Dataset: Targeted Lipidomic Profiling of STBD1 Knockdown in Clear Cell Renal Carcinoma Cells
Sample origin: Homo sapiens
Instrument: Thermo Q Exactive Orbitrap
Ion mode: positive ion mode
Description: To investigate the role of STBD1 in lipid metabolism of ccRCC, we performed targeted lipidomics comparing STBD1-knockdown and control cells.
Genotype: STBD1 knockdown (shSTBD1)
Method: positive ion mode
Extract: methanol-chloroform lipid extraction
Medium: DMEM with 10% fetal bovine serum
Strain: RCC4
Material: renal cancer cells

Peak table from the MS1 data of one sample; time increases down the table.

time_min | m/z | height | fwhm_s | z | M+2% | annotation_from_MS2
9.59 | 1572.1964 | 2.6e6 | 9 | 1 | 51 |
9.59 | 794.6300 | 2.5e6 | 8 | 1 | - |
9.59 | 538.5923 | 2.0e6 | 6 | 1 | - |
9.59 | 832.5839 | 6.5e5 | 12 | - | - |
9.62 | 808.5826 | 1.2e7 | 20 | 1 | - |
9.62 | 750.5428 | 5.4e6 | 8 | 1 | - |
9.62 | 836.6162 | 5.3e6 | 11 | 1 | 14 |
9.62 | 1594.1791 | 7.4e5 | 8 | 1 | 84 |
9.64 | 770.6057 | 2.9e6 | 14 | 1 | 13 |
9.64 | 824.5576 | 7.7e5 | 17 | 1 | 24 | C44H84KNO8P+
9.67 | 612.5925 | 1.4e6 | 6 | 1 | - |
9.67 | 876.5707 | 8.8e5 | 14 | 1 | - |
9.70 | 732.5900 | 1.6e6 | 17 | 1 | - | PC O-33:1, C41H82NO7P [M+H]+
9.72 | 750.5866 | 2.3e6 | 8 | 1 | - |
9.72 | 728.6037 | 1.2e6 | 6 | 1 | - | HexCer 36:1;O2, C42H81NO8 [M+H]+
9.75 | 726.5431 | 1.8e6 | 9 | 1 | - |
9.75 | 818.6054 | 7.7e5 | 14 | 1 | - |
9.77 | 748.5855 | 1.7e6 | 26 | 1 | - | C41H82NO8P [M+H]+
9.80 | 718.5385 | 1.1e7 | 9 | 1 | 10 |
9.80 | 733.6222 | 1.1e6 | 9 | 1 | 14 | SM 36:0;O2, C41H85N2O6P [M+H]+
9.80 | 740.5205 | 1.1e6 | 8 | 1 | - |
9.80 | 577.5182 | 7.9e5 | 9 | 1 | - | C37H69O4+
9.83 | 812.6164 | 6.7e6 | 12 | 1 | 14 | PC 38:3, C46H86NO8P [M+H]+
9.85 | 663.4539 | 9.6e7 | 6 | 1 | 11 |
9.85 | 764.5741 | 6.6e7 | 6 | 1 | 15 |
9.85 | 750.5586 | 3.2e7 | 6 | 1 | 17 |
9.85 | 768.5537 | 1.3e7 | 6 | 1 | 14 |
9.85 | 680.4803 | 1.2e7 | 6 | 1 | 12 |
9.85 | 708.5140 | 9.8e6 | 7 | 1 | 13 |
9.85 | 685.4356 | 8.0e6 | 7 | 1 | 10 |
9.85 | 722.5283 | 6.2e6 | 7 | 1 | 13 |
9.85 | 707.4913 | 6.0e6 | 6 | - | - |
9.85 | 736.5429 | 5.6e6 | 6 | 1 | 22 |
9.85 | 1342.9288 | 4.3e6 | 6 | 1 | 44 |
9.85 | 694.4959 | 3.9e6 | 7 | 1 | 10 |
9.85 | 1347.8834 | 1.5e6 | 6 | 1 | 46 |
9.85 | 721.5074 | 1.4e6 | 6 | - | - |
9.85 | 701.4097 | 1.3e6 | 6 | 1 | 13 |
9.85 | 1325.9017 | 1.1e6 | 6 | 1 | - |
9.85 | 607.3915 | 1.0e6 | 6 | 1 | - |
9.85 | 790.5305 | 9.8e5 | 7 | 1 | - |
9.85 | 778.5904 | 6.5e5 | 6 | 1 | - |
9.85 | 706.4958 | 6.5e5 | 6 | - | - |
9.88 | 744.5539 | 2.7e7 | 9 | 1 | 12 |
9.88 | 794.5697 | 2.7e6 | 8 | 1 | - | C45H81NO8P+
9.88 | 603.5338 | 1.3e6 | 9 | 1 | - | C39H71O4+
9.90 | 766.5361 | 2.6e6 | 9 | 1 | - |
9.95 | 820.6210 | 1.7e6 | 14 | 1 | - | PC O-40:6, C48H86NO7P [M+H]+
10.00 | 540.5353 | 4.7e6 | 8 | 1 | 8 |
10.00 | 562.5174 | 4.0e6 | 8 | 1 | 7 |
10.00 | 718.5745 | 3.6e6 | 14 | 1 | - | C40H80NO7P [M+H]+
10.00 | 740.5567 | 1.1e6 | 13 | 1 | - |
10.00 | 785.7719 | 7.2e5 | 8 | 1 | 14 |
10.03 | 568.5667 | 1.8e7 | 8 | 1 | 8 |
10.06 | 776.5592 | 5.5e6 | 8 | 1 | - | C45H79NO7P+
10.06 | 834.5987 | 1.4e6 | 12 | 1 | - |
10.06 | 798.5412 | 1.2e6 | 8 | 1 | - |
10.08 | 774.6010 | 1.1e7 | 13 | 1 | 12 |
10.08 | 744.5903 | 7.1e6 | 13 | 1 | - |
10.08 | 732.7457 | 4.1e6 | 11 | 1 | 14 |
10.08 | 796.5832 | 2.6e6 | 14 | 1 | 13 |
10.08 | 838.6325 | 1.0e6 | 16 | 1 | 16 |
10.08 | 767.5760 | 8.5e5 | 13 | - | - |
10.16 | 800.6166 | 4.7e6 | 13 | 1 | 14 | C45H86NO8P [M+H]+
10.16 | 770.6040 | 1.6e6 | 23 | 1 | - |
10.16 | 822.5983 | 1.1e6 | 13 | 1 | 17 | C45H86NNaO8P+
10.16 | 752.6014 | 1.0e6 | 8 | - | - |
10.19 | 720.5905 | 1.3e7 | 13 | 1 | 11 | C40H83NO7P+
10.19 | 742.5725 | 3.0e6 | 13 | 1 | - |
10.24 | 778.5746 | 2.8e6 | 10 | - | - |
10.24 | 594.5824 | 2.5e6 | 8 | 1 | 10 |
10.29 | 746.6062 | 2.8e7 | 16 | 1 | 12 |
10.29 | 768.5879 | 7.0e6 | 16 | 1 | - |
10.32 | 818.6038 | 6.5e5 | 16 | 1 | - |
10.35 | 794.6036 | 1.6e6 | 22 | 1 | - |
10.35 | 770.5691 | 1.4e6 | 9 | 1 | 12 |
10.37 | 772.6216 | 7.1e6 | 19 | 1 | 11 | C44H87NO7P+
10.37 | 796.6211 | 2.6e6 | 14 | 1 | - |
10.37 | 732.5543 | 1.6e6 | 8 | 1 | - |
10.37 | 822.6372 | 1.4e6 | 25 | 1 | 15 | C48H88NO7P [M+H]+
10.40 | 702.5435 | 1.3e7 | 9 | 1 | - |
10.40 | 752.5590 | 8.6e6 | 8 | 1 | 14 |
10.40 | 562.4551 | 2.2e6 | 8 | 2 | - |
10.40 | 724.5255 | 2.0e6 | 9 | 1 | - |
10.40 | 1123.9030 | 7.7e5 | 8 | 1 | 32 |
10.42 | 774.5420 | 1.4e6 | 9 | 1 | - |
10.42 | 550.6289 | 1.0e6 | 8 | 1 | 10 |
10.45 | 684.2033 | 3.6e6 | 8 | 1 | 46 |
10.45 | 778.5746 | 2.9e6 | 9 | 1 | 22 |
10.45 | 728.5591 | 2.4e6 | 11 | 1 | - |
10.50 | 717.7348 | 4.3e6 | 9 | 1 | 13 |
10.53 | 864.6482 | 1.2e6 | 12 | 1 | 17 | PC 42:5, C50H90NO8P [M+H]+
10.58 | 762.6010 | 1.4e7 | 12 | 1 | 13 | C42H85NO8P+
10.58 | 784.5837 | 3.4e6 | 9 | 1 | - |
10.58 | 704.5591 | 2.3e6 | 11 | 1 | 11 |
10.61 | 754.5749 | 1.8e6 | 9 | 1 | 19 | C43H81NO7P+
10.63 | 780.5905 | 1.1e6 | 9 | 1 | - |
10.68 | 788.6168 | 9.7e7 | 11 | 1 | 13 | C44H86NO8P [M+H]+
10.68 | 814.6321 | 1.7e7 | 11 | 1 | 15 | C46H88NO8P [M+H]+
10.68 | 810.5985 | 1.6e7 | 14 | 1 | 13 | C44H86NNaO8P+
10.68 | 836.6143 | 3.0e6 | 14 | 1 | - | C46H88NNaO8P+
10.68 | 826.5722 | 1.0e6 | 14 | 1 | 16 | C44H86KNO8P+
10.68 | 811.6668 | 1.0e6 | 9 | 1 | 18 |
10.68 | 1598.2093 | 9.4e5 | 9 | 1 | 47 |
10.68 | 1576.2270 | 8.1e5 | 8 | 1 | 46 |
10.68 | 770.5695 | 6.9e5 | 8 | 1 | - |
10.71 | 878.5862 | 1.9e6 | 14 | 1 | 15 |
10.71 | 1310.2078 | 1.1e6 | 6 | 1 | 36 |
10.71 | 811.1002 | 8.5e5 | 11 | 1 | - |
10.73 | 522.5974 | 9.3e7 | 8 | 1 | 7 |
10.78 | 588.5331 | 2.4e6 | 6 | 1 | 8 |
10.78 | 548.5404 | 1.6e6 | 6 | 1 | - | Cer 36:1;O2, C36H71NO3 [M+H-H2O]+
10.78 | 566.5511 | 1.0e6 | 6 | 1 | 9 |
10.84 | 720.5544 | 7.0e5 | 8 | 1 | 10 | C39H79NO8P+
10.89 | 778.6171 | 2.0e6 | 8 | 1 | 13 |
10.89 | 804.6325 | 7.6e5 | 8 | 1 | 12 |
10.92 | 754.5749 | 1.1e6 | 9 | 1 | - | C43H81NO7P+
10.92 | 760.6220 | 1.1e6 | 14 | 1 | - | C43H87NO7P+
10.92 | 798.6370 | 8.8e5 | 16 | 1 | 11 | PC O-38:3, C46H88NO7P [M+H]+
10.92 | 1468.9266 | 7.0e5 | 8 | 1 | 41 |
10.92 | 1490.9087 | 6.6e5 | 8 | 1 | 39 |
10.94 | 746.5704 | 2.4e7 | 9 | 1 | 12 |
10.94 | 768.5521 | 3.5e6 | 9 | 1 | 12 |
10.94 | 772.5855 | 2.0e6 | 10 | 1 | - | C43H83NO8P+
10.94 | 605.5500 | 1.5e6 | 8 | 1 | 10 | C39H73O4+
10.94 | 840.6486 | 8.6e5 | 11 | 1 | 15 |
10.94 | 790.5330 | 8.4e5 | 11 | 1 | 13 |
10.94 | 1492.1327 | 6.7e5 | 6 | 1 | 43 |
10.99 | 830.6487 | 1.9e6 | 8 | 1 | 17 |
10.99 | 1265.8482 | 6.8e5 | 6 | 1 | 30 |
11.02 | 640.6246 | 9.6e5 | 8 | 1 | 11 |
11.10 | 610.5407 | 6.5e6 | 8 | 1 | 8 |
11.18 | 590.5492 | 7.4e5 | 8 | 1 | - |
11.24 | 1156.7711 | 1.5e6 | 7 | 1 | 26 |
11.24 | 1134.7893 | 1.1e6 | 7 | 1 | 25 |
11.26 | 607.6507 | 1.2e7 | 7 | 1 | 9 |
11.26 | 772.6220 | 1.1e6 | 16 | 1 | - | PC O-36:2, C44H86NO7P [M+H]+
11.29 | 780.6328 | 7.2e5 | 7 | 1 | 13 |
11.29 | 651.6768 | 7.2e5 | 8 | 1 | - |
11.35 | 806.6070 | 8.2e5 | 10 | 1 | - |
11.40 | 596.5985 | 7.1e6 | 8 | 1 | 9 |
11.43 | 748.6222 | 3.3e6 | 20 | 1 | 13 | C42H87NO7P+
11.43 | 818.6488 | 7.4e5 | 8 | 1 | 14 |
11.48 | 593.6350 | 6.2e6 | 8 | 1 | 9 |
11.48 | 758.2223 | 2.4e6 | 8 | 1 | 58 |
11.48 | 651.5540 | 1.5e6 | 8 | 1 | 9 |
11.48 | 770.6042 | 8.0e5 | 16 | 1 | - |
11.51 | 774.6376 | 5.2e6 | 18 | 1 | 13 | C44H88NO7P [M+H]+
11.51 | 994.7172 | 3.8e6 | 6 | 1 | 20 |
11.51 | 972.7354 | 2.0e6 | 6 | 1 | 21 |
11.51 | 796.6196 | 1.7e6 | 13 | 1 | - |
11.54 | 730.5751 | 5.4e6 | 10 | 1 | - |
11.54 | 752.5571 | 1.1e6 | 11 | 1 | - | C41H80NNaO7P+
11.57 | 621.6662 | 2.9e6 | 8 | 1 | 10 |
11.57 | 968.7016 | 9.9e5 | 6 | 1 | 23 |
11.57 | 946.7199 | 7.1e5 | 8 | 1 | 20 |
11.59 | 622.6140 | 1.9e6 | 6 | 1 | 10 |
11.62 | 591.4966 | 7.8e6 | 8 | 1 | 8 |
11.62 | 1160.0044 | 6.9e5 | 6 | 1 | 28 |
11.67 | 813.6851 | 4.5e6 | 11 | 1 | 14 | C47H93N2O6P [M+H]+
11.67 | 835.6670 | 1.5e6 | 11 | 1 | 13 |
11.70 | 617.5121 | 6.0e6 | 10 | 1 | 10 |
11.73 | 717.7351 | 1.9e7 | 8 | 1 | 13 |
11.73 | 359.3709 | 1.7e6 | 10 | 2 | - |
11.73 | 732.5902 | 1.7e6 | 11 | 1 | 12 |
11.73 | 787.6695 | 1.4e6 | 10 | 1 | 13 |
11.73 | 667.5278 | 1.4e6 | 8 | 1 | 11 |
11.73 | 790.6325 | 8.3e5 | 13 | 1 | 13 | PC 36:0, C44H88NO8P [M+H]+
11.75 | 816.6486 | 1.7e6 | 18 | 1 | 14 | PC 38:1, C46H90NO8P [M+H]+
11.78 | 643.5278 | 2.4e6 | 8 | 1 | 9 |
11.78 | 842.6643 | 8.8e5 | 19 | 1 | 17 | C48H92NO8P [M+H]+
11.91 | 642.5803 | 7.1e5 | 7 | 1 | 9 |
11.94 | 635.6819 | 9.2e5 | 6 | 1 | 11 |
11.94 | 616.5646 | 9.0e5 | 8 | 1 | 11 |
11.94 | 848.6378 | 8.4e5 | 8 | 1 | 21 |
11.97 | 832.6643 | 1.7e7 | 8 | 1 | 17 |
11.97 | 810.6825 | 6.2e6 | 8 | 1 | 16 | HexCer 42:2;O2, C48H91NO8 [M+H]+
11.97 | 792.6716 | 2.7e6 | 8 | 1 | 15 |
11.97 | 630.6186 | 7.1e5 | 8 | 1 | - | Cer 42:2;O2, C42H81NO3 [M+H-H2O]+
12.02 | 463.4485 | 9.0e6 | 6 | 1 | 4 |
12.02 | 806.6487 | 8.9e6 | 6 | 1 | 15 |
12.02 | 784.6667 | 3.0e6 | 6 | 1 | 14 | HexCer 40:1;O2, C46H89NO8 [M+H]+
12.02 | 766.6560 | 1.5e6 | 6 | 1 | 12 |
12.02 | 774.6014 | 7.2e5 | 13 | 1 | 14 |
12.05 | 668.5958 | 2.1e6 | 6 | 1 | 10 |
12.05 | 628.6035 | 7.3e5 | 6 | 1 | - |
12.05 | 646.6140 | 7.0e5 | 6 | 1 | - |
12.07 | 815.7011 | 1.0e6 | 11 | 1 | 14 | SM 42:1;O2, C47H95N2O6P [M+H]+
12.10 | 642.5808 | 7.1e5 | 7 | 1 | 10 |
12.21 | 660.6783 | 2.1e6 | 7 | 1 | 11 |
12.32 | 834.6802 | 5.4e6 | 8 | 1 | 16 |
12.32 | 812.6986 | 1.8e6 | 8 | 1 | 14 |
12.35 | 1136.8048 | 1.2e6 | 7 | 1 | 26 |
12.35 | 1158.7866 | 1.1e6 | 8 | 1 | 27 |
12.38 | 808.6642 | 2.6e6 | 8 | 1 | 14 | HexCer 42:3;O2, C48H89NO8 [M+H]+
12.38 | 786.6824 | 1.2e6 | 8 | 1 | 13 |
12.43 | 832.2415 | 1.1e7 | 7 | 1 | 69 |
12.43 | 859.2522 | 1.7e6 | 7 | 1 | 67 |
12.46 | 656.5960 | 7.0e5 | 7 | 1 | - |
12.54 | 820.6649 | 1.3e6 | 8 | 1 | - |
